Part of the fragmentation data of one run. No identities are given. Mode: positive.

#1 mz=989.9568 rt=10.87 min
33-100%: m/z 88.1136, 902.7319
8-33%: m/z 89.1159, 102.1289, 872.7079
0-8%: m/z 184.0723, 709.6002, 858.6808, 874.7198, 907.7660, 923.7841, 972.8465, 986.7530

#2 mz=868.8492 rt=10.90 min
33-100%: m/z 580.5361, 581.5394
8-33%: m/z 579.5334
0-8%: m/z 254.2536, 594.5541, 595.5567, 866.0370

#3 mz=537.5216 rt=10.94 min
33-100%: m/z 537.5213
0-8%: m/z 57.0367, 57.0714, 71.0884, 99.1193, 102.1316, 146.1540, 436.2692, 477.2126, 478.3247, 519.4466

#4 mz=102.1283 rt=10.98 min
33-100%: m/z 60.0478, 60.0845, 102.1297
8-33%: m/z 58.0683, 74.0984
0-8%: m/z 52.0034, 53.0050, 57.0733, 59.9006, 61.0704, 72.0833, 84.0845

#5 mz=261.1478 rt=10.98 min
33-100%: m/z 98.9778, 140.0046, 201.0566
8-33%: m/z 99.9782, 141.0048, 158.9928, 160.0005, 160.0370, 201.0620, 219.1127

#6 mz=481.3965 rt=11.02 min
33-100%: m/z 340.2931
8-33%: m/z 339.2882
0-8%: m/z 266.2550, 309.2957, 339.2064, 463.3106

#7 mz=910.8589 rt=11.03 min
33-100%: m/z 910.8557
8-33%: m/z 608.5560, 609.5615, 610.5790, 851.5760
0-8%: m/z 561.5484, 562.5487, 563.5588, 565.5477, 577.5136, 578.5226, 579.5187, 580.5284, 581.5371, 605.5417, 606.5522, 607.5465, 607.5644, 611.5458, 633.5651, 636.5754, 636.5946, 637.5916, 637.6173, 850.6213, 851.6047, 869.6696, 893.8218

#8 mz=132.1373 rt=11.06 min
33-100%: m/z 86.0984, 132.1400
8-33%: m/z 58.0685, 114.1285
0-8%: m/z 62.9313, 72.0837, 74.0630, 86.0606, 90.0926, 100.1132, 115.1382

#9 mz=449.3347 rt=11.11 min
33-100%: m/z 59.0631, 449.3329
8-33%: m/z 88.1115, 102.1320
0-8%: m/z 88.1210

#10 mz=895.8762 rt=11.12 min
33-100%: m/z 580.5325, 607.5588, 608.5672
8-33%: m/z 579.5325, 622.5789, 712.6198, 836.6180
0-8%: m/z 549.5669, 550.5599, 551.4954, 552.5031, 594.5522, 621.5805, 650.6188, 690.6532

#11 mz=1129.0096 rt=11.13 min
33-100%: m/z 855.7371, 1129.0037
8-33%: m/z 573.4836, 575.4977, 577.5156, 601.5195, 829.7198
0-8%: m/z 261.2193, 313.2685, 339.2888, 547.4659, 547.4852, 549.4863, 551.4954, 579.5208, 599.4978, 603.5322, 811.6962, 827.6908, 831.7400, 837.7246, 857.7516, 872.7599, 1111.9629, 1111.9948

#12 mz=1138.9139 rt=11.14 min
33-100%: m/z 502.2883, 752.5530, 1138.9053
0-8%: m/z 164.0080, 339.2867, 414.2725, 459.2451, 750.1552

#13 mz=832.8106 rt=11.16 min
33-100%: m/z 535.5416, 559.5430, 832.8031
8-33%: m/z 691.6512, 717.6675
0-8%: m/z 184.0741, 533.5277, 561.5537, 575.5137, 589.5807, 647.5947, 689.6599, 731.5577, 731.5853, 774.6259, 815.6454, 815.7698, 829.9956

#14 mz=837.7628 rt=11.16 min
33-100%: m/z 837.7574
8-33%: m/z 778.6041
0-8%: m/z 184.0697, 537.4784, 550.5032, 563.4944, 564.5203, 565.5038, 652.5351, 653.6010, 654.5876, 654.6147, 717.6711, 739.6436, 750.5345, 777.5996, 778.5355, 835.0361, 835.0906

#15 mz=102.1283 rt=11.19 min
33-100%: m/z 60.0847, 102.1296
8-33%: m/z 58.0683, 60.0479
0-8%: m/z 53.0059, 57.0740, 57.8939, 59.9009, 61.0690, 72.0823, 74.0984, 84.0843

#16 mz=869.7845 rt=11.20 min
33-100%: m/z 184.0720, 730.7273, 784.5781, 796.7767, 851.7396, 854.7990
8-33%: m/z 207.9991, 598.4937, 684.5973, 780.7508, 795.7697, 796.8126, 809.5771, 866.6592

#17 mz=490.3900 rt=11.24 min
33-100%: m/z 100.1143, 490.3841
0-8%: m/z 55.0594, 83.0891, 88.1121, 102.1297, 149.0287, 473.3209

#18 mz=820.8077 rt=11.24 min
33-100%: m/z 547.4680, 549.4825, 575.5011, 820.8059
8-33%: m/z 184.0726, 521.4530, 521.5305, 523.4658, 547.5424, 549.5553, 577.5252, 603.5350, 762.5833, 762.6050, 803.7042
0-8%: m/z 237.2204, 547.5757, 547.7394, 563.5775, 575.5604, 577.5871, 635.5931, 641.6180, 705.6499, 725.5972, 733.5583, 803.7659, 817.9774

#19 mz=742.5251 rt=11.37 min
33-100%: m/z 627.5320
8-33%: m/z 341.3058, 601.5157, 725.5119
0-8%: m/z 131.0875, 155.0086, 184.0664, 203.1765, 269.2222, 287.2351, 343.2563, 421.2725, 441.2357, 469.3442, 579.5250, 587.5334, 601.5526, 683.4954, 689.5071, 707.5056, 707.5892

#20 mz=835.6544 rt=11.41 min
33-100%: m/z 835.6658
8-33%: m/z 652.5980, 776.5915
0-8%: m/z 184.0727, 562.5640, 662.6198, 734.5597, 737.6276, 748.4805, 748.5154, 772.5264

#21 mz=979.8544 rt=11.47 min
33-100%: m/z 894.6854, 979.8556
0-8%: m/z 697.5967, 711.6248, 835.6097, 875.8525, 897.8154, 919.5667, 919.7537, 920.7112, 935.6627, 976.7504

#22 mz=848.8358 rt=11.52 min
33-100%: m/z 549.4854, 575.5005, 577.5155, 577.5884
8-33%: m/z 533.5281, 549.5584, 551.5015, 575.5729, 761.5863
0-8%: m/z 184.0725, 505.4948, 519.5110, 548.4752, 550.4896, 561.5565, 563.5735, 574.4901, 576.5046, 589.5890, 591.6044, 603.5306, 663.6174, 760.5854, 790.6225, 831.7372, 831.8103, 846.0523

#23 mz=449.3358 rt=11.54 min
33-100%: m/z 59.0638, 449.3350
0-8%: m/z 88.1113, 89.1118, 102.1238, 102.1300, 149.0154, 350.3384, 354.9528, 366.9981, 379.9167

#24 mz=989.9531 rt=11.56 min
33-100%: m/z 604.5349, 689.6395, 690.6439
8-33%: m/z 603.5311, 692.6589
0-8%: m/z 575.5023, 576.5057, 632.5632, 687.6245, 688.6271, 691.6548, 715.6543, 716.6603, 717.6674, 718.6742, 972.8959, 986.7595

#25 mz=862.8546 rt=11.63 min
33-100%: m/z 591.6055, 862.8525
8-33%: m/z 533.5269, 563.5735, 589.5907
0-8%: m/z 184.0747, 313.3091, 519.5097, 521.5327, 535.5449, 547.5424, 561.5576, 563.5024, 565.5173, 575.5031, 575.5743, 577.5153, 577.5905, 589.5118, 591.5277, 603.5291, 603.6030, 605.6227, 677.6275, 689.6365, 760.5814, 761.5861, 845.8290

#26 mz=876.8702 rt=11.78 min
33-100%: m/z 577.5167, 603.5322
8-33%: m/z 577.5863, 605.6216, 691.6490
0-8%: m/z 184.0723, 265.2515, 533.5277, 535.5427, 547.5415, 549.5582, 561.5579, 575.5011, 576.5044, 578.5204, 579.5269, 589.5906, 591.6050, 601.5176, 602.5198, 603.6050, 604.5350, 605.5441, 617.6204, 690.6462, 789.6169, 859.7679, 859.8425

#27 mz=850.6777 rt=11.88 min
33-100%: m/z 577.5165, 850.6672
8-33%: m/z 551.4996
0-8%: m/z 547.3392, 549.4879, 550.4926, 552.5065, 553.5104, 566.2065, 575.5047, 576.5023, 578.5159, 579.5217, 747.4719, 763.4589, 763.5882, 768.5802, 782.5699, 785.6290, 790.4903, 790.5758, 791.6099, 792.6179, 799.6172, 815.6569, 815.6841, 833.6706, 833.7573

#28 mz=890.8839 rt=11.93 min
33-100%: m/z 890.8837
8-33%: m/z 547.5440, 561.5576, 591.6045, 619.6349
0-8%: m/z 519.5106, 533.5289, 535.5433, 549.5586, 563.5715, 575.5762, 577.5092, 577.5904, 589.5876, 591.5306, 603.5307, 603.6058, 605.6201, 617.5381, 617.6178, 705.6636, 789.6213, 792.6590, 803.5528, 808.5807, 831.5825, 832.6618, 873.8550

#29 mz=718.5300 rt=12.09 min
33-100%: m/z 577.5166, 603.5326
8-33%: m/z 184.0732
0-8%: m/z 265.2533, 419.2584, 611.2556, 701.5042

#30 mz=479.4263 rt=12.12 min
33-100%: m/z 88.1137
8-33%: m/z 89.1168

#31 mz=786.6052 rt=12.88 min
33-100%: m/z 786.5963
8-33%: m/z 184.0729
0-8%: m/z 601.5133, 606.6100, 688.6336, 726.4732, 728.5578, 768.6703

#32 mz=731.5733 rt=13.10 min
33-100%: m/z 731.5766
8-33%: m/z 339.2904, 340.2916, 392.2900, 393.2935
0-8%: m/z 184.0727, 294.3135, 295.3189, 308.3035, 341.2975, 462.2958, 463.3064, 590.5552, 713.5677

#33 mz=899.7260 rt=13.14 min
33-100%: m/z 184.0723, 599.5045, 600.5059, 601.5183, 602.5186, 882.7610
8-33%: m/z 185.0774, 714.6461, 836.5085, 839.5883, 839.6777, 864.7800
0-8%: m/z 339.2803, 604.5354, 756.5653, 783.5615, 783.6166, 812.6052, 812.7023, 816.6395, 839.4651, 839.5477, 839.6228, 841.6299

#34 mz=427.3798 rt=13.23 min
33-100%: m/z 88.1134, 185.1164, 427.3784
8-33%: m/z 102.1281, 139.1132, 262.9821, 340.2114, 344.9845, 367.2145
0-8%: m/z 123.0424, 149.0196, 307.1974, 340.2322

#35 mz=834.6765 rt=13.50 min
33-100%: m/z 834.6703
8-33%: m/z 747.4837
0-8%: m/z 184.0729, 563.4962, 649.5161, 651.5800, 661.6110, 719.6798, 771.4659, 774.5291, 775.5721, 831.9843

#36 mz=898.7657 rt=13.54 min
33-100%: m/z 184.0736, 599.5015, 601.5172
8-33%: m/z 713.6396, 881.7569
0-8%: m/z 207.9979, 339.2859, 603.5231, 691.6426, 811.5547, 838.5184, 838.6088, 838.6833, 863.7404, 881.5857

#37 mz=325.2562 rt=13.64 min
33-100%: m/z 88.1135
8-33%: m/z 204.9392, 223.1078, 238.1582, 242.1875, 264.9927, 283.1785
0-8%: m/z 84.0816, 95.0870, 102.1281, 127.0858, 139.0126, 167.0035, 181.0603, 182.1337, 196.1436, 208.1675, 220.9720, 224.1024, 224.1373, 224.1708, 238.1157, 264.9453, 265.0280, 265.1704, 266.1792, 307.2099, 308.2659

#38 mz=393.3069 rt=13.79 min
33-100%: m/z 149.0233, 150.0266, 151.0283
8-33%: m/z 167.0327, 168.0370, 169.0388, 281.1650
0-8%: m/z 57.0730, 71.0880, 72.0900, 113.1338, 114.1365, 121.0290, 122.0334, 262.1526, 263.1549, 272.9415, 279.1553, 280.1618, 287.8982, 297.9135, 315.9233, 332.9500, 333.0233, 333.1321, 351.2020, 376.2567

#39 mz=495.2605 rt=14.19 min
33-100%: m/z 413.2654
0-8%: m/z 102.1273, 103.1311, 301.1417, 406.3978, 407.4020, 478.4773

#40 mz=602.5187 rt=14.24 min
33-100%: m/z 88.1131, 602.5125
8-33%: m/z 212.1192
0-8%: m/z 88.0735, 384.3134, 416.2558, 417.2588, 525.2153, 525.8940, 537.2623, 542.2907, 555.2699, 567.4285, 585.3038, 585.4557

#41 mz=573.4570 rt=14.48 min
33-100%: m/z 573.4639
8-33%: m/z 59.0637, 513.1951
0-8%: m/z 59.0751, 88.1144, 102.1328, 261.1017, 282.1481, 336.1168, 356.2887, 413.2702, 415.2750, 447.2821, 453.1023, 453.1654, 453.1909, 469.1271, 485.9545, 486.2999, 513.1014, 522.2988, 529.2520, 529.8984, 538.4908, 538.5284, 556.2657, 556.2868, 556.4172

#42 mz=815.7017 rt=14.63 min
33-100%: m/z 815.6927
8-33%: m/z 184.0729
0-8%: m/z 185.0757, 339.2880, 390.2749, 587.5374, 630.5460, 661.6066, 728.5525, 797.6743

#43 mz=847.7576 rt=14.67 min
33-100%: m/z 662.6129, 760.5803, 847.7520
8-33%: m/z 184.0726, 550.4881, 574.4871, 575.5032, 576.5062, 661.6099, 789.6120
0-8%: m/z 185.0746, 547.4702, 548.4749, 549.4901, 573.4686, 573.4927, 602.5223, 762.4892, 787.6531, 830.7373

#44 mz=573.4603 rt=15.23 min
33-100%: m/z 573.4636
8-33%: m/z 59.0636
0-8%: m/z 88.1124, 102.1277, 413.2716, 415.2782, 453.1698, 453.1883, 513.2388, 538.4857, 556.2689

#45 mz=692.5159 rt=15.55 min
33-100%: m/z 577.5172
8-33%: m/z 692.5195
0-8%: m/z 414.2682, 675.4965

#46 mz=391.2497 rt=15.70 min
33-100%: m/z 149.0236
8-33%: m/z 167.0339
0-8%: m/z 57.0732, 71.0877, 113.1331, 121.0290, 261.1486, 279.1592

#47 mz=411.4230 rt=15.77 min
33-100%: m/z 88.1134, 411.4227
8-33%: m/z 102.1274, 132.1399, 151.0298, 310.1688, 323.3198, 324.1950, 324.2296, 324.3231, 329.2421
0-8%: m/z 57.0751, 59.0608, 149.0238, 150.0245, 152.0308, 175.0178, 240.1376, 263.0572, 310.2227, 351.1260, 351.1471, 351.1947, 351.2027, 393.2518, 394.2844, 394.2920, 394.3273

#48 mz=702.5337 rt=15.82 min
33-100%: m/z 702.5408
8-33%: m/z 313.2743, 339.2888, 364.2594, 419.2556
0-8%: m/z 155.0090, 265.2536, 266.2813, 279.2693, 311.1394, 311.2540, 390.2746, 392.2932, 462.3074, 561.5188, 604.5392, 604.5658, 685.4974

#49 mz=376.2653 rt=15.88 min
33-100%: m/z 88.1136, 256.9615, 315.9998, 341.3046, 359.3166, 376.2636
8-33%: m/z 255.9763, 285.2740, 316.0344, 332.0185, 341.1874
0-8%: m/z 95.0866, 98.9750, 102.1377, 105.0309, 132.9901, 151.0790, 202.9815, 214.9516, 239.0820, 247.0341, 257.9685, 292.1340, 315.9185, 316.1494, 341.2081, 341.2319, 341.2606

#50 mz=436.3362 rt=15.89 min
33-100%: m/z 149.0226, 391.2892, 419.3237, 436.3397
8-33%: m/z 88.1128, 167.0321, 261.1458, 263.0521, 271.9851, 279.1547, 316.0096, 332.0300, 348.0349, 349.1799, 375.9716, 375.9880, 391.2701, 419.2520
0-8%: m/z 102.1314, 127.0923, 271.9456, 297.9119, 309.1902, 331.9771, 351.2113, 353.1581, 353.1780, 376.2371

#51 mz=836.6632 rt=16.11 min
33-100%: m/z 836.6658
8-33%: m/z 651.5298, 777.5905
0-8%: m/z 184.0722, 652.5992, 653.5941, 738.6526, 749.5176, 754.5400, 773.5228, 776.5957

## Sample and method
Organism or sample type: Mus musculus
Sample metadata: enos background: +/+; material: sciatic nerve; genotype: db/m; health: control
Title: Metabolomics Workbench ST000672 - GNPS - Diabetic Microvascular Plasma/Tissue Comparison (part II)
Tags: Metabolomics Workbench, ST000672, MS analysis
